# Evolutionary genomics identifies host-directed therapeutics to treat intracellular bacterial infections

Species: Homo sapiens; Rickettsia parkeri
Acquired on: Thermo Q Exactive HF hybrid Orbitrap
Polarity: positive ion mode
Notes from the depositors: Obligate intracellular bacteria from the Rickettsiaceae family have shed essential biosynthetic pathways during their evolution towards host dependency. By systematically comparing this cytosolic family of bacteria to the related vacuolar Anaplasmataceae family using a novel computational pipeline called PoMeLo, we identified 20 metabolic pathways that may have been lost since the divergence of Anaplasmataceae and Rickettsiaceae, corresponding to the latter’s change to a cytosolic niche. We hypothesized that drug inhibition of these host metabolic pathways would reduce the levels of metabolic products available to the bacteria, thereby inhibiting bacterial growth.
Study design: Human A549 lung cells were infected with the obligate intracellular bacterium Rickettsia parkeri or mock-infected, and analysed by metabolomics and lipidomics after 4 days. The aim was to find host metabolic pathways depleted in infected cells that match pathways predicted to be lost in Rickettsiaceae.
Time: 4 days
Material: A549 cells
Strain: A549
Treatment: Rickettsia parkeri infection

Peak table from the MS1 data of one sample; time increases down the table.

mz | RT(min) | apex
480.3086 | 6.18 | 2.1e6
888.6476 | 6.18 | 1.8e6
1582.2061 | 6.18 | 1.2e6
392.2920 | 6.18 | 1.1e6
1522.1182 | 6.19 | 4.0e6
1487.1719 | 6.19 | 2.2e6
1493.1066 | 6.19 | 1.2e6
611.5399 | 6.19 | 4.8e6
1508.2091 | 6.19 | 4.7e6
1446.0916 | 6.19 | 3.2e6
853.6806 | 6.19 | 2.3e6
774.5429 | 6.19 | 1.8e6
862.6324 | 6.19 | 1.7e6
740.5591 | 6.20 | 1.0e7
1464.1365 | 6.20 | 1.0e7
846.6372 | 6.20 | 7.7e6
1574.2107 | 6.20 | 6.0e6
1431.0979 | 6.20 | 6.0e6
1484.1102 | 6.20 | 2.5e6
502.2927 | 6.20 | 1.4e6
1590.1845 | 6.20 | 1.3e6
719.5775 | 6.20 | 1.3e6
1538.2111 | 6.20 | 1.3e6
348.2013 | 6.20 | 1.2e6
1480.1092 | 6.21 | 1.1e7
684.5567 | 6.21 | 6.6e6
1523.1247 | 6.21 | 4.2e6
678.5440 | 6.21 | 3.1e6
766.6135 | 6.21 | 2.6e6
1488.1846 | 6.21 | 1.8e6
361.2735 | 6.21 | 1.7e6
484.2823 | 6.21 | 1.4e6
1458.1139 | 6.21 | 2.6e6
1530.1267 | 6.21 | 1.8e6
762.9900 | 6.21 | 1.5e6
1534.2178 | 6.23 | 1.1e7
758.5696 | 6.23 | 1.0e7
782.5695 | 6.23 | 6.4e6
746.5638 | 6.23 | 4.6e6
1498.1229 | 6.23 | 2.8e6
890.6621 | 6.24 | 7.4e6
1532.1591 | 6.24 | 5.6e6
550.6285 | 6.24 | 4.9e6
766.5752 | 6.24 | 3.9e6
1567.1861 | 6.24 | 3.1e6
1522.2158 | 6.24 | 3.0e6
784.5831 | 6.24 | 2.4e6
1573.2513 | 6.24 | 2.9e6
1529.1782 | 6.24 | 1.8e6
635.5449 | 6.24 | 1.7e6
1492.1651 | 6.25 | 8.9e6
1548.2315 | 6.25 | 5.6e6
827.6669 | 6.25 | 3.0e6
804.5895 | 6.25 | 2.9e6
1521.1843 | 6.25 | 2.3e6
588.5430 | 6.25 | 1.7e6
891.6656 | 6.25 | 4.6e6
810.5995 | 6.26 | 6.2e6
789.9749 | 6.27 | 1.7e6
563.5389 | 6.27 | 1.4e6
788.2234 | 6.28 | 7.6e6
1547.2169 | 6.28 | 4.7e6
789.5084 | 6.28 | 3.9e6
890.7403 | 6.28 | 2.7e6
301.7958 | 6.28 | 1.0e7
788.1966 | 6.28 | 6.6e6
789.7298 | 6.28 | 3.6e6
788.3402 | 6.28 | 3.6e6
788.2837 | 6.28 | 2.2e6
394.3004 | 6.28 | 1.7e6
1519.1822 | 6.29 | 6.6e6
790.0387 | 6.29 | 3.6e6
394.0492 | 6.29 | 1.9e6
731.5767 | 6.30 | 6.2e6
889.7386 | 6.30 | 4.4e6
790.0177 | 6.30 | 4.4e6
394.0628 | 6.30 | 1.7e6
780.5919 | 6.30 | 3.3e6
794.8376 | 6.30 | 3.1e6
782.4691 | 6.30 | 2.9e6
788.2635 | 6.30 | 2.7e6
876.7248 | 6.30 | 2.5e6
783.4574 | 6.30 | 1.8e6
394.3131 | 6.30 | 1.5e6
848.6544 | 6.31 | 7.8e6
811.6005 | 6.31 | 3.6e6
791.5625 | 6.31 | 2.3e6
728.5220 | 6.31 | 1.8e6
787.3394 | 6.33 | 6.3e6
789.8755 | 6.33 | 7.5e6
849.6568 | 6.33 | 4.0e6
875.7215 | 6.33 | 3.3e6
1528.1653 | 6.34 | 3.1e6
791.5761 | 6.34 | 1.3e6
826.6285 | 6.35 | 7.9e6
1586.2348 | 6.35 | 7.5e6
1549.2325 | 6.35 | 5.6e6
846.6141 | 6.35 | 3.5e6
846.6703 | 6.35 | 3.6e6
1574.2479 | 6.35 | 3.3e6
1554.1832 | 6.35 | 2.3e6
799.6015 | 6.35 | 2.0e6
815.9544 | 6.35 | 1.7e6
813.2931 | 6.35 | 1.7e6
915.7516 | 6.35 | 1.2e6
1498.1211 | 6.37 | 5.5e6
814.5420 | 6.37 | 4.2e6
1511.1225 | 6.37 | 2.0e6
732.5840 | 6.37 | 1.3e6
842.5888 | 6.37 | 1.0e6
629.5510 | 6.37 | 5.9e6
852.6492 | 6.37 | 3.3e6
1530.1805 | 6.37 | 2.5e6
1566.1577 | 6.37 | 2.5e6
871.6906 | 6.37 | 1.6e6
744.5550 | 6.37 | 1.2e6
634.5403 | 6.38 | 9.1e6
549.4879 | 6.38 | 3.6e6
313.2735 | 6.38 | 3.4e6
550.4909 | 6.38 | 2.3e6
865.6517 | 6.39 | 6.8e6
1568.1999 | 6.39 | 4.8e6
870.6229 | 6.39 | 3.5e6
857.6747 | 6.39 | 1.8e6
901.7383 | 6.39 | 1.8e6
792.5533 | 6.39 | 1.4e6
766.5758 | 6.39 | 7.0e6
836.6136 | 6.39 | 6.8e6
872.6871 | 6.39 | 4.1e6
785.6238 | 6.39 | 3.2e6
744.5904 | 6.39 | 3.0e6
301.7985 | 6.39 | 2.9e6
1490.1167 | 6.39 | 2.3e6
820.6216 | 6.39 | 1.8e6
794.6031 | 6.39 | 1.6e6
815.0417 | 6.39 | 1.6e6
625.6604 | 6.39 | 1.1e6
815.2063 | 6.39 | 9.4e5
819.5954 | 6.40 | 6.1e6
1484.9187 | 6.40 | 3.7e6
611.6455 | 6.40 | 1.8e6
1549.1376 | 6.40 | 1.6e6
808.6228 | 6.40 | 1.3e6
785.5866 | 6.40 | 1.1e6
856.6889 | 6.41 | 1.5e6
916.7542 | 6.41 | 9.7e5
643.5301 | 6.41 | 9.6e5
871.6249 | 6.42 | 1.9e6
1516.1326 | 6.42 | 1.7e6
721.5926 | 6.42 | 1.7e6
1566.1786 | 6.42 | 1.6e6
813.6256 | 6.42 | 1.3e6
692.5213 | 6.42 | 1.0e6
890.6629 | 6.42 | 9.0e6
788.6689 | 6.42 | 2.9e6
873.6907 | 6.42 | 2.5e6
1592.2023 | 6.42 | 2.3e6
1283.8474 | 6.42 | 1.1e6
750.5590 | 6.43 | 3.8e6
827.6661 | 6.43 | 2.9e6
638.6558 | 6.43 | 9.2e5
549.5438 | 6.44 | 3.1e6
1517.1380 | 6.44 | 1.8e6
579.5351 | 6.44 | 1.3e6
538.5391 | 6.44 | 9.8e5
576.5075 | 6.44 | 1.7e6
665.5121 | 6.44 | 1.1e6
826.6620 | 6.45 | 1.1e7
787.6712 | 6.45 | 8.5e6
339.2891 | 6.45 | 6.2e6
615.4965 | 6.45 | 5.9e6
311.2578 | 6.45 | 5.8e6
846.6414 | 6.45 | 5.6e6
1281.8422 | 6.45 | 3.0e6
878.6629 | 6.45 | 2.2e6
862.6302 | 6.45 | 1.9e6
836.6541 | 6.45 | 1.7e6
854.6744 | 6.45 | 1.4e6
839.6909 | 6.45 | 1.4e6
593.5146 | 6.45 | 1.2e6
761.6558 | 6.46 | 8.4e6
548.5402 | 6.46 | 7.3e6
1524.1353 | 6.46 | 4.3e6
1466.1160 | 6.46 | 2.3e6
1474.1205 | 6.46 | 1.6e6
588.5336 | 6.46 | 1.3e6
1546.2012 | 6.46 | 1.2e6
632.4732 | 6.46 | 9.8e5
789.6734 | 6.46 | 9.8e5
1561.1965 | 6.46 | 5.9e6
1557.2302 | 6.46 | 3.9e6
681.4836 | 6.46 | 1.9e6
1590.1665 | 6.46 | 1.8e6
1476.1309 | 6.46 | 1.7e6
550.5555 | 6.46 | 1.6e6
1181.9859 | 6.46 | 1.0e6
1542.1820 | 6.47 | 5.8e6
1534.1783 | 6.47 | 3.3e6
301.7977 | 6.47 | 2.6e6
782.6502 | 6.47 | 1.9e6
631.4704 | 6.47 | 1.5e6
575.5031 | 6.48 | 4.0e6
589.4801 | 6.48 | 3.2e6
1550.1904 | 6.48 | 2.1e6
1515.1174 | 6.48 | 1.4e6
1587.2127 | 6.48 | 4.2e6
833.6746 | 6.48 | 2.5e6
1475.1246 | 6.48 | 1.6e6
614.5583 | 6.48 | 9.0e5
756.6337 | 6.49 | 1.8e6
827.6321 | 6.49 | 1.4e6
1154.7592 | 6.49 | 1.1e6
688.5502 | 6.49 | 1.1e6
776.5570 | 6.49 | 9.6e5
837.6855 | 6.50 | 8.3e6
1470.9308 | 6.50 | 2.1e6
745.5946 | 6.50 | 1.2e6
1514.1166 | 6.50 | 1.2e6
1340.0778 | 6.50 | 1.2e6
898.7000 | 6.50 | 1.2e6
1586.2108 | 6.50 | 4.4e6
768.5519 | 6.50 | 3.2e6
1588.2188 | 6.50 | 2.4e6
1462.1211 | 6.50 | 2.3e6
834.6778 | 6.50 | 1.8e6
1508.1440 | 6.50 | 1.7e6
719.5771 | 6.50 | 1.4e6
746.8923 | 6.50 | 9.3e5
510.5248 | 6.51 | 2.7e6
613.5542 | 6.51 | 2.0e6
747.7255 | 6.51 | 1.8e6
874.6683 | 6.51 | 1.8e6
826.6239 | 6.51 | 1.4e6
747.2001 | 6.51 | 9.6e5
1469.9280 | 6.52 | 4.1e6
745.3985 | 6.52 | 1.7e6
775.5936 | 6.52 | 9.1e5
774.6579 | 6.52 | 7.2e6
1526.1529 | 6.52 | 4.8e6
1571.2202 | 6.52 | 1.7e6
1339.0759 | 6.52 | 1.4e6
1208.0027 | 6.52 | 1.4e6
592.5673 | 6.52 | 9.7e5
847.6886 | 6.53 | 3.3e6
1548.1961 | 6.53 | 2.3e6
815.6868 | 6.53 | 1.6e6
511.5283 | 6.53 | 1.4e6
784.5851 | 6.54 | 7.5e6
1485.9518 | 6.54 | 3.4e6
875.6714 | 6.54 | 1.5e6
1530.1537 | 6.54 | 1.4e6
601.5191 | 6.54 | 1.1e6
337.2737 | 6.54 | 1.1e6
1595.2190 | 6.54 | 9.6e5
521.5125 | 6.54 | 9.2e5
1519.1674 | 6.55 | 6.8e6
1468.9251 | 6.55 | 3.9e6
818.6416 | 6.55 | 2.5e6
703.5767 | 6.55 | 1.3e6
797.5882 | 6.55 | 6.5e6
1521.1898 | 6.55 | 1.7e6
918.6864 | 6.55 | 9.7e5
808.6661 | 6.56 | 3.4e6
820.6201 | 6.56 | 2.5e6
1291.8597 | 6.56 | 1.4e6
622.5409 | 6.56 | 1.2e6
1552.2012 | 6.57 | 2.5e6
1596.2579 | 6.57 | 1.4e6
1579.2278 | 6.57 | 1.0e6
916.6795 | 6.57 | 3.3e6
641.5118 | 6.57 | 1.3e6
774.5923 | 6.58 | 5.0e6
742.5745 | 6.58 | 4.8e6
856.6909 | 6.58 | 1.9e6
813.6499 | 6.58 | 1.8e6
1560.2344 | 6.58 | 1.4e6
648.5564 | 6.58 | 1.3e6
942.6948 | 6.58 | 1.2e6
1265.8458 | 6.59 | 1.1e7
1570.2525 | 6.59 | 8.6e6
773.0033 | 6.59 | 1.8e6
821.6211 | 6.59 | 1.4e6
1574.2566 | 6.59 | 3.6e6
1282.8716 | 6.59 | 2.4e6
917.6817 | 6.59 | 1.9e6
809.6688 | 6.59 | 1.8e6
859.7258 | 6.59 | 1.8e6
773.8408 | 6.59 | 1.6e6
873.7427 | 6.59 | 1.6e6
771.3883 | 6.59 | 1.5e6
794.6041 | 6.60 | 8.6e6
771.6080 | 6.60 | 3.8e6
757.5906 | 6.61 | 1.0e7
858.6213 | 6.61 | 1.6e6
773.2420 | 6.61 | 9.8e5
807.6789 | 6.61 | 2.3e6
773.0252 | 6.61 | 1.6e6
770.6037 | 6.62 | 8.1e6
810.6369 | 6.62 | 5.6e6
734.5696 | 6.62 | 3.1e6
1575.2524 | 6.62 | 2.9e6
852.6752 | 6.62 | 2.0e6
840.5999 | 6.62 | 1.1e6
1563.2465 | 6.62 | 1.0e6
750.0083 | 6.62 | 9.1e5
825.6882 | 6.63 | 8.4e6
301.7899 | 6.63 | 7.8e6
848.6147 | 6.63 | 2.9e6
876.6836 | 6.63 | 2.3e6
835.7252 | 6.63 | 1.3e6
859.6252 | 6.63 | 1.1e6
734.6109 | 6.63 | 9.3e5
782.6023 | 6.64 | 9.3e6
822.6364 | 6.64 | 8.7e6
806.6751 | 6.64 | 4.5e6
1527.1762 | 6.64 | 3.9e6
301.7968 | 6.64 | 3.3e6
748.2565 | 6.64 | 1.9e6
749.7826 | 6.64 | 1.4e6
1494.1884 | 6.64 | 1.4e6
747.4441 | 6.64 | 1.4e6
849.7415 | 6.64 | 1.3e6
712.5868 | 6.64 | 1.1e6
811.6383 | 6.64 | 2.1e6
805.5930 | 6.64 | 1.5e6
631.5664 | 6.64 | 1.2e6
1562.2449 | 6.64 | 1.1e6
1588.2599 | 6.65 | 2.0e6
642.5461 | 6.65 | 1.8e6
1150.7825 | 6.65 | 9.9e5
1502.1896 | 6.66 | 9.8e6
783.6072 | 6.66 | 4.3e6
1534.1545 | 6.66 | 2.1e6
1500.1383 | 6.66 | 1.4e6
1558.2299 | 6.66 | 1.2e6
1584.2527 | 6.66 | 1.0e6
1594.2142 | 6.66 | 9.5e5
1524.2576 | 6.66 | 9.3e6
804.5886 | 6.66 | 2.4e6
504.3082 | 6.67 | 8.9e5
1508.1398 | 6.68 | 7.5e6
1535.1548 | 6.68 | 2.2e6
861.7414 | 6.68 | 1.7e6
605.5845 | 6.68 | 1.2e6
876.7600 | 6.68 | 1.1e6
787.6713 | 6.69 | 4.3e6
686.5715 | 6.69 | 2.9e6
613.5554 | 6.69 | 2.5e6
638.6558 | 6.69 | 1.9e6
1151.8092 | 6.69 | 1.5e6
486.2980 | 6.69 | 9.7e5
1134.7879 | 6.69 | 6.3e6
1572.2647 | 6.69 | 5.7e6
1554.2198 | 6.69 | 4.7e6
1552.1859 | 6.69 | 2.4e6
313.2734 | 6.69 | 1.1e6
668.5616 | 6.69 | 9.5e5
1575.2858 | 6.70 | 6.2e6
774.2567 | 6.70 | 2.5e6
610.6248 | 6.70 | 1.9e6
856.6993 | 6.70 | 1.7e6
855.7001 | 6.70 | 1.6e6
1108.7730 | 6.70 | 1.5e6
785.5873 | 6.70 | 1.4e6
775.2578 | 6.70 | 1.2e6
1520.2067 | 6.70 | 1.1e6
623.6202 | 6.70 | 9.8e5
568.5679 | 6.70 | 9.4e5
776.5599 | 6.71 | 2.6e6
820.6192 | 6.71 | 1.5e6
363.2892 | 6.71 | 1.3e6
810.6002 | 6.71 | 9.3e5
806.6056 | 6.71 | 3.5e6
813.6519 | 6.71 | 2.5e6
775.0405 | 6.71 | 2.1e6
301.7866 | 6.71 | 1.4e6
587.5486 | 6.71 | 1.1e6
780.6968 | 6.71 | 9.9e5
855.6635 | 6.72 | 3.5e6
875.7569 | 6.72 | 2.0e6
775.8624 | 6.72 | 1.9e6
773.3949 | 6.72 | 1.7e6
818.6726 | 6.72 | 1.3e6
648.5569 | 6.72 | 1.0e6
538.5389 | 6.72 | 9.4e5
436.2541 | 6.73 | 1.3e6
598.5406 | 6.73 | 1.0e6
832.6905 | 6.74 | 9.5e6
862.7443 | 6.74 | 1.0e6
812.6539 | 6.74 | 9.6e6
854.6630 | 6.74 | 7.3e6
692.5226 | 6.74 | 1.1e6
641.5120 | 6.75 | 1.7e6
832.6077 | 6.75 | 1.6e6
1423.1461 | 6.75 | 1.5e6
761.6258 | 6.75 | 1.2e6
386.2770 | 6.75 | 1.0e6
624.6411 | 6.75 | 9.9e5
882.7071 | 6.75 | 9.4e5
704.5588 | 6.76 | 6.7e6
